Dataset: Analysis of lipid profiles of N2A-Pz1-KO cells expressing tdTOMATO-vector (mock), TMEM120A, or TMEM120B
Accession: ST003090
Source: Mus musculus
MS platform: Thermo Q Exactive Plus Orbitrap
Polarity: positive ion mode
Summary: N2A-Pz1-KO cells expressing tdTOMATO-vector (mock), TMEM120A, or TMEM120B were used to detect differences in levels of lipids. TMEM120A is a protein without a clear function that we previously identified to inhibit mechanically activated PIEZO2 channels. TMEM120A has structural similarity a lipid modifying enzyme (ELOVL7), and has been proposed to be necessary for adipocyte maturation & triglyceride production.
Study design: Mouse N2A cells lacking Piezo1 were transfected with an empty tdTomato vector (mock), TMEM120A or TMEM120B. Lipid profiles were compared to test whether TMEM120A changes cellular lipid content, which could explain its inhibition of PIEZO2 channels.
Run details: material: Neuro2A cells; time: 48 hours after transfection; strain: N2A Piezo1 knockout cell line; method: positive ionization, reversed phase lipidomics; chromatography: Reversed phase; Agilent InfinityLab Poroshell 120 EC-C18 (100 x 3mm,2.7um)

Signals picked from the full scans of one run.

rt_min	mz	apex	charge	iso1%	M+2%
12.43	1384.830	4.8e5	1	83	44
12.43	703.909	3.5e5	2	83	-
12.43	411.326	2.6e5	-	-	-
12.43	359.351	2.3e5	-	-	-
12.43	388.353	2.1e5	-	-	-
12.44	575.503	1.7e6	1	44	9
12.44	376.378	2.9e5	-	-	-
12.44	953.578	2.2e5	-	-	-
12.44	428.352	2.2e5	-	-	-
12.44	714.900	2.2e5	2	95	-
12.44	723.516	2.1e5	-	-	-
12.46	847.602	1.0e6	1	49	15
12.46	808.511	8.7e5	1	62	-
12.46	802.519	6.6e5	1	73	-
12.46	830.576	5.9e5	1	40	-
12.46	884.575	4.6e5	-	-	-
12.46	961.378	3.6e5	-	-	-
12.46	369.336	3.1e5	-	-	-
12.46	523.472	3.0e5	-	-	-
12.46	782.493	2.8e5	1	47	-
12.46	975.394	1.9e5	1	62	-
12.47	521.439	1.8e6	1	20	-
12.47	338.305	1.4e6	1	22	-
12.47	926.574	8.1e5	1	53	-
12.47	313.273	6.7e5	-	-	-
12.47	373.378	3.1e5	-	-	-
12.47	649.518	2.0e5	-	-	-
12.47	274.092	1.9e5	-	-	-
12.47	932.532	1.8e5	-	-	-
12.48	478.367	1.1e6	1	37	-
12.48	1181.751	7.3e5	1	69	29
12.48	610.576	7.0e5	-	-	-
12.48	717.553	3.8e5	1	44	-
12.48	785.514	3.5e5	-	-	-
12.48	602.370	2.9e5	2	83	-
12.48	762.563	2.9e5	1	37	-
12.48	292.102	2.6e5	-	-	-
12.48	890.655	2.2e5	1	66	-
12.50	591.379	6.7e5	2	67	-
12.50	952.574	3.8e5	-	-	-
12.50	840.522	3.0e5	-	-	-
12.50	621.973	1.9e5	-	-	-
12.50	841.578	1.9e5	-	-	-
12.51	760.511	1.5e6	1	49	8
12.51	702.506	9.1e5	1	45	-
12.51	640.587	7.0e5	1	44	-
12.51	638.475	6.0e5	1	43	-
12.51	929.511	4.4e5	1	52	-
12.51	650.004	1.9e5	-	-	-
12.51	548.503	1.8e5	-	-	-
12.53	791.306	1.0e6	1	39	-
12.53	697.524	7.5e5	1	42	-
12.53	784.511	7.3e5	-	-	-
12.53	772.517	4.3e5	-	-	-
12.53	611.580	3.2e5	-	-	-
12.53	1203.732	1.8e5	-	-	-
12.54	755.555	9.6e5	1	42	-
12.54	750.536	7.6e5	1	27	-
12.54	786.630	3.8e5	1	52	-
12.54	450.357	3.6e5	1	31	-
12.54	722.495	3.5e5	-	-	-
12.54	379.356	2.0e5	-	-	-
12.54	888.556	1.7e5	-	-	-
12.55	599.427	6.8e5	1	41	-
12.55	731.521	6.0e5	1	57	-
12.55	445.367	2.6e5	-	-	-
12.55	626.215	2.1e5	-	-	-
12.57	397.382	1.3e6	1	31	-
12.57	742.560	1.2e6	1	47	12
12.57	834.527	8.6e5	-	-	-
12.57	884.532	4.2e5	-	-	-
12.57	758.580	3.9e5	-	-	-
12.57	782.589	2.4e5	-	-	-
12.57	534.487	2.4e5	-	-	-
12.57	569.541	2.3e5	-	-	-
12.58	705.926	7.0e5	2	78	-
12.58	1249.738	6.1e5	1	76	36
12.58	628.456	5.1e5	1	43	-
12.58	614.381	2.7e5	2	89	-
12.58	1226.807	2.2e5	-	-	-
12.58	752.541	2.2e5	-	-	-
12.58	821.609	2.1e5	-	-	-
12.58	823.603	2.0e5	-	-	-
12.58	1410.845	1.9e5	1	74	-
12.58	343.260	1.9e5	-	-	-
12.58	765.611	1.9e5	-	-	-
12.60	790.558	1.7e6	1	47	-
12.60	1227.756	1.3e6	1	71	24
12.60	393.333	4.4e5	-	-	-
12.60	536.503	3.2e5	-	-	-
12.60	828.558	2.8e5	1	59	-
12.60	434.334	2.5e5	-	-	-
12.60	416.409	2.4e5	-	-	-
12.60	849.547	1.8e5	-	-	-
12.60	477.368	1.8e5	-	-	-
12.61	713.510	2.4e5	-	-	-
12.62	399.346	5.2e5	-	-	-
12.62	930.590	4.9e5	1	52	-
12.62	678.475	3.8e5	-	-	-
12.62	487.375	3.6e5	-	-	-
12.62	678.482	3.6e5	-	-	-
12.62	814.558	3.1e5	1	73	-
12.62	510.451	2.6e5	-	-	-
12.62	572.553	2.3e5	-	-	-
12.62	596.479	2.1e5	-	-	-
12.62	636.592	1.8e5	-	-	-
12.64	738.563	1.3e6	1	43	-
12.64	861.548	9.5e5	-	-	-
12.64	431.178	8.8e5	1	31	-
12.64	664.490	8.4e5	1	49	-
12.64	630.446	7.4e5	1	38	-
12.64	666.602	6.8e5	1	53	-
12.64	552.498	6.5e5	1	33	-
12.64	321.278	3.8e5	-	-	-
12.64	804.610	3.7e5	-	-	-
12.64	819.512	3.2e5	-	-	-
12.64	395.399	3.1e5	-	-	-
12.64	1207.766	2.3e5	-	-	-
12.64	867.576	2.3e5	-	-	-
12.64	876.668	1.7e5	-	-	-
12.65	461.398	8.0e5	1	35	-
12.65	681.516	7.9e5	-	-	-
12.65	383.330	6.5e5	1	28	-
12.65	635.483	6.1e5	-	-	-
12.65	821.552	3.1e5	-	-	-
12.65	585.524	3.1e5	-	-	-
12.65	388.320	2.6e5	-	-	-
12.65	589.518	2.4e5	-	-	-
12.65	760.546	2.3e5	-	-	-
12.65	734.568	2.1e5	-	-	-
12.65	954.589	2.0e5	1	69	-
12.65	867.534	1.9e5	-	-	-
12.65	833.513	1.8e5	-	-	-
12.67	845.553	8.4e5	1	60	-
12.67	610.471	5.5e5	-	-	-
12.67	566.514	2.6e5	-	-	-
12.67	862.579	2.2e5	-	-	-
12.68	723.540	1.5e6	1	43	8
12.68	810.526	1.1e6	1	55	-
12.68	433.330	7.4e5	-	-	-
12.68	883.530	7.1e5	-	-	-
12.68	739.526	6.5e5	-	-	-
12.68	862.652	3.0e5	-	-	-
12.68	401.341	2.0e5	-	-	-
12.69	859.529	1.8e6	1	50	-
12.69	601.518	1.3e6	1	50	-
12.69	566.417	1.1e6	1	35	-
12.69	862.552	5.1e5	-	-	-
12.69	808.558	4.6e5	-	-	-
12.69	532.472	3.2e5	-	-	-
12.69	828.536	2.9e5	-	-	-
12.69	699.926	1.9e5	2	66	-
12.69	297.278	1.8e5	-	-	-
12.71	634.480	1.7e6	-	-	-
12.71	740.543	7.1e5	1	39	-
12.71	551.503	6.5e5	1	27	-
12.71	522.464	6.3e5	-	-	-
12.71	347.294	3.3e5	-	-	-
12.71	801.565	2.5e5	-	-	-
12.71	344.294	2.2e5	-	-	-
12.71	820.226	1.8e5	-	-	-
12.72	536.480	7.7e5	1	33	-
12.72	435.359	5.8e5	-	-	-
12.72	268.299	3.4e5	-	-	-
12.72	893.550	3.0e5	1	64	-
12.72	916.590	2.9e5	-	-	-
12.72	314.305	2.9e5	-	-	-
12.72	794.532	2.7e5	1	73	-
12.72	1082.730	2.2e5	-	-	-
12.72	533.355	2.1e5	-	-	-
12.72	365.304	1.9e5	-	-	-
12.74	364.320	1.7e6	1	26	-
12.74	786.527	1.1e6	1	52	-
12.74	888.594	5.9e5	1	66	-
12.74	716.521	5.2e5	1	55	-
12.74	1087.685	4.4e5	1	75	-
12.74	395.349	3.1e5	-	-	-
12.74	423.361	2.8e5	-	-	-
12.74	805.613	2.0e5	-	-	-
12.74	508.508	1.7e5	-	-	-
12.75	871.568	1.6e6	1	50	18
12.75	1065.703	9.1e5	1	62	20
12.75	611.539	5.5e5	1	45	-
12.75	819.593	4.1e5	-	-	-
12.75	704.565	3.8e5	-	-	-
12.75	823.296	2.3e5	-	-	-
12.75	974.267	2.2e5	-	-	-
12.76	373.367	6.1e5	-	-	-
12.76	690.506	5.3e5	1	60	-
12.76	686.553	3.5e5	-	-	-
12.76	678.561	3.3e5	-	-	-
12.76	823.546	2.5e5	-	-	-
12.76	362.339	2.4e5	-	-	-
12.76	774.527	2.2e5	-	-	-
12.76	917.593	1.9e5	-	-	-
12.76	708.533	1.9e5	-	-	-
12.76	436.362	1.8e5	-	-	-
12.78	390.394	7.5e5	1	27	-
12.78	704.547	3.9e5	1	59	-
12.78	385.415	2.9e5	-	-	-
12.78	568.357	2.7e5	2	50	-
12.78	533.857	2.2e5	-	-	-
12.78	956.606	2.1e5	-	-	-
12.78	808.604	1.7e5	-	-	-
12.79	771.513	1.8e6	1	50	10
12.79	784.509	1.7e6	1	42	-
12.79	708.552	6.2e5	1	39	-
12.79	711.540	4.1e5	1	40	-
12.79	1626.086	3.3e5	-	-	-
12.79	1748.099	3.3e5	1	70	-
12.79	1135.708	2.9e5	1	72	-
12.79	746.532	2.1e5	-	-	-
12.80	685.550	9.6e5	-	-	-
12.80	802.554	6.3e5	1	31	-
12.80	520.399	4.1e5	-	-	-
12.80	551.328	3.3e5	-	-	-
12.80	1408.035	3.0e5	1	91	-
12.80	836.637	3.0e5	-	-	-
12.80	911.564	2.7e5	-	-	-
12.80	323.294	2.7e5	-	-	-
12.80	897.584	2.7e5	-	-	-
12.80	1453.044	2.4e5	-	-	-
12.80	219.174	1.9e5	-	-	-
12.82	764.579	1.6e6	1	44	-
12.82	868.590	1.1e6	1	54	-
12.82	638.433	3.9e5	-	-	-
12.82	692.618	3.7e5	1	55	-
12.82	652.447	3.5e5	-	-	-
12.82	829.582	2.9e5	1	67	-
12.82	738.646	2.7e5	1	54	-
12.82	1024.676	2.2e5	-	-	-
12.82	299.273	1.8e5	-	-	-
12.82	509.475	1.8e5	-	-	-
12.82	854.554	1.7e5	-	-	-
12.83	651.534	5.8e5	1	48	-
12.83	469.365	4.5e5	-	-	-
12.83	1625.081	3.1e5	-	-	-
12.83	1726.114	2.7e5	1	86	-
12.83	964.683	1.8e5	-	-	-
12.83	704.480	1.8e5	-	-	-
12.85	928.589	1.8e6	1	61	-
12.85	794.553	1.1e6	1	42	-
12.85	801.550	1.0e6	-	-	-
12.85	776.295	6.7e5	1	34	-
12.85	677.559	3.6e5	-	-	-
12.85	791.626	3.5e5	-	-	-
12.85	931.526	3.2e5	1	58	-
12.85	933.546	3.0e5	-	-	-
12.85	714.504	2.7e5	-	-	-
12.85	606.543	2.5e5	-	-	-
12.85	824.544	2.1e5	-	-	-
12.85	1636.080	1.9e5	-	-	-
12.85	411.430	1.8e5	-	-	-
12.85	1454.049	1.8e5	-	-	-
12.86	910.600	1.4e6	1	51	17
12.86	492.440	1.2e6	1	29	-
12.86	508.472	5.5e5	-	-	-
12.86	1649.082	5.0e5	1	74	64
12.86	1750.118	4.4e5	1	115	57
12.86	719.568	3.5e5	-	-	-
12.86	698.555	3.0e5	-	-	-
12.87	366.372	1.5e6	1	28	-
12.87	1412.861	9.6e5	1	79	43
12.87	354.372	6.1e5	1	30	-
12.87	891.300	5.5e5	1	38	-
12.87	662.475	4.2e5	1	49	-
12.87	1772.101	3.8e5	1	113	-
12.87	735.572	3.0e5	-	-	-
12.87	908.601	2.8e5	-	-	-
12.87	1429.887	2.5e5	-	-	-
12.87	284.294	2.4e5	-	-	-
12.87	1767.145	2.1e5	1	87	-
12.87	413.362	1.7e5	-	-	-
12.89	904.634	3.0e5	-	-	-
12.89	534.487	2.9e5	-	-	-
12.89	1435.845	2.8e5	-	-	-
12.89	717.924	2.4e5	-	-	-
12.89	1265.297	2.2e5	-	-	-
12.89	805.642	2.1e5	-	-	-
12.89	290.268	2.1e5	-	-	-
12.89	470.368	2.1e5	-	-	-
12.89	340.348	2.1e5	-	-	-
12.89	697.928	1.8e5	-	-	-
12.90	832.569	1.2e6	1	56	-
12.90	341.304	6.4e5	-	-	-
12.90	704.238	6.3e5	1	25	-
12.90	588.483	5.4e5	-	-	-
12.90	432.404	3.5e5	-	-	-
12.90	1675.097	3.2e5	-	-	-
12.90	1796.101	2.9e5	1	116	66
12.90	721.264	2.2e5	-	-	-
12.90	616.514	2.0e5	-	-	-
12.90	751.548	1.9e5	-	-	-
12.90	352.320	1.7e5	-	-	-
12.92	444.404	1.0e6	-	-	-
12.92	736.584	6.5e5	1	43	-
12.92	734.568	5.3e5	-	-	-
12.92	1723.095	3.4e5	1	91	-
12.92	615.534	3.4e5	-	-	-
12.92	1699.097	3.4e5	1	97	68
12.92	875.564	3.3e5	1	59	-
12.92	604.514	2.5e5	-	-	-
12.92	367.357	2.2e5	-	-	-
12.92	430.888	2.0e5	-	-	-
12.92	974.667	1.9e5	-	-	-
12.92	831.657	1.9e5	-	-	-
12.93	605.394	8.1e5	2	75	-
12.93	834.525	5.0e5	-	-	-
12.93	340.320	4.3e5	-	-	-
12.93	893.593	4.3e5	-	-	-
12.93	563.539	3.7e5	-	-	-
12.93	292.102	3.3e5	-	-	-
12.93	918.686	3.2e5	1	65	-
12.93	752.580	2.8e5	-	-	-
12.93	1776.127	2.3e5	-	-	-
12.93	283.299	2.2e5	-	-	-
12.93	415.378	2.1e5	-	-	-
12.93	230.024	1.9e5	-	-	-
12.94	638.607	1.8e6	1	41	-
12.94	668.618	1.8e6	1	49	12
12.94	1209.781	1.1e6	1	74	35
12.94	427.378	9.2e5	1	31	-
12.94	241.252	8.9e5	-	-	-
12.94	850.558	6.0e5	1	71	-
12.94	914.582	5.3e5	-	-	-
12.94	820.568	5.1e5	1	39	-
12.94	935.561	3.9e5	-	-	-
12.94	528.498	3.3e5	-	-	-
12.94	462.146	2.8e5	-	-	-
12.94	616.386	2.7e5	-	-	-
12.94	765.535	2.7e5	-	-	-
12.94	1676.100	2.7e5	-	-	-
12.94	847.568	2.7e5	-	-	-
12.94	412.414	2.5e5	-	-	-
12.94	616.537	2.4e5	-	-	-
12.94	1231.763	2.1e5	-	-	-
12.94	418.352	2.0e5	-	-	-
12.94	988.683	1.7e5	-	-	-
12.94	563.915	1.7e5	-	-	-
12.96	862.624	1.5e6	1	53	-
12.96	858.524	1.2e6	-	-	-
12.96	790.594	8.3e5	1	45	-
12.96	459.423	3.2e5	-	-	-
12.96	800.546	3.1e5	-	-	-
12.96	445.408	2.9e5	-	-	-
12.96	622.480	2.6e5	-	-	-
12.96	589.486	2.1e5	-	-	-
12.96	741.543	1.8e5	-	-	-
12.97	752.519	1.4e6	1	46	-
12.97	823.568	1.0e6	-	-	-
12.97	653.550	9.0e5	1	44	-
12.97	715.574	5.8e5	1	43	-
12.97	514.483	5.8e5	1	36	-
12.97	613.568	4.6e5	1	42	-
12.97	918.605	3.7e5	-	-	-
12.97	217.107	3.4e5	-	-	-
12.97	1154.749	3.0e5	-	-	-
12.97	805.605	2.5e5	-	-	-
12.97	238.252	2.3e5	-	-	-
12.97	274.092	2.2e5	-	-	-
12.97	392.388	2.1e5	-	-	-
12.97	827.562	2.0e5	-	-	-
12.97	814.594	2.0e5	-	-	-
12.98	777.563	1.5e6	-	-	-
12.98	790.548	1.3e6	1	19	-
12.98	666.506	1.0e6	1	46	-
12.98	719.942	1.0e6	2	87	-
12.98	539.522	5.8e5	-	-	-
12.98	759.552	5.6e5	1	64	-
12.98	367.320	5.0e5	-	-	-
12.98	709.536	4.8e5	-	-	-
12.98	591.534	3.5e5	1	50	-
12.98	736.490	3.0e5	-	-	-
12.98	670.467	2.9e5	-	-	-
12.98	531.407	2.6e5	-	-	-
12.98	825.560	2.6e5	-	-	-
12.98	390.336	2.3e5	-	-	-
13.00	712.490	5.2e5	-	-	-
13.00	1439.879	3.1e5	-	-	-
13.00	441.393	2.7e5	-	-	-
13.00	772.547	2.4e5	-	-	-
13.00	398.341	2.4e5	-	-	-
13.00	356.352	2.2e5	-	-	-
13.00	526.483	2.1e5	-	-	-
13.00	779.569	2.0e5	-	-	-
13.01	860.540	9.2e5	1	64	-
13.01	780.573	7.2e5	1	42	-
13.01	732.949	6.4e5	-	-	-
13.01	777.546	6.3e5	-	-	-
13.01	614.498	4.7e5	-	-	-
13.01	689.494	4.6e5	-	-	-
13.01	778.594	4.0e5	1	54	-
13.01	817.577	3.5e5	-	-	-
13.01	440.409	2.5e5	-	-	-
13.01	1725.107	2.4e5	-	-	-
13.01	1138.754	2.3e5	-	-	-
13.01	936.564	2.0e5	-	-	-
13.01	775.283	1.9e5	-	-	-
13.03	548.467	1.6e6	1	40	-
13.03	538.519	1.5e6	-	-	-
